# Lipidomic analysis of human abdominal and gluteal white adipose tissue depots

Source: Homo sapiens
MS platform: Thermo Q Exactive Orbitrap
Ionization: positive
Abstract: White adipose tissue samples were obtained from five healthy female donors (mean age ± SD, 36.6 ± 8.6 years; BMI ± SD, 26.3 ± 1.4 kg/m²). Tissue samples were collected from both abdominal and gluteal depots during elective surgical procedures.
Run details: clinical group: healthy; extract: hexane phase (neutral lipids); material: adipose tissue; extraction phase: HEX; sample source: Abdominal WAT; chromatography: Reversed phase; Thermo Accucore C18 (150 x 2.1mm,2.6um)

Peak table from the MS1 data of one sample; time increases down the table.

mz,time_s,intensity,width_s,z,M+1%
597.4412,154,4.7e5,681,-,-
772.5430,154,4.7e5,571,-,-
398.3270,154,4.3e5,19,1,25
329.1727,154,3.5e5,11,-,-
307.1907,154,3.0e5,11,-,-
375.2509,154,2.7e5,16,-,-
353.2690,154,1.7e5,19,-,-
554.4184,154,1.0e5,270,-,-
505.8557,154,7.5e4,176,-,-
384.3114,154,6.5e4,29,-,-
602.9301,154,6.1e4,96,-,-
836.7347,154,5.8e4,171,-,-
320.3162,154,5.1e4,16,-,-
640.4640,157,1.2e6,713,1,35
376.3063,157,2.7e5,286,-,-
331.2247,157,1.7e5,19,-,-
362.8661,157,1.3e5,286,-,-
326.2692,157,1.2e5,19,-,-
560.4164,157,5.2e4,11,-,-
548.3470,157,5.1e4,139,-,-
766.6925,157,4.9e4,109,-,-
766.6197,157,4.1e4,24,-,-
311.2949,160,2.5e5,13,-,-
285.2427,160,7.1e4,131,-,-
472.3640,162,9.4e4,24,-,-
450.3217,162,6.8e4,93,-,-
422.2905,162,5.2e4,24,-,-
404.3013,162,4.0e4,24,-,-
316.2850,162,4.0e4,35,-,-
706.4539,165,9.6e4,13,-,-
428.3376,168,7.4e4,22,-,-
624.9436,168,4.9e4,78,-,-
837.7748,168,3.8e4,27,-,-
722.5064,168,3.8e4,11,-,-
493.1231,168,3.4e4,35,-,-
420.3326,170,7.1e5,552,-,-
408.2305,170,2.9e5,13,-,-
363.1722,170,9.5e4,19,-,-
385.1543,170,8.5e4,11,-,-
252.0505,170,8.3e4,16,-,-
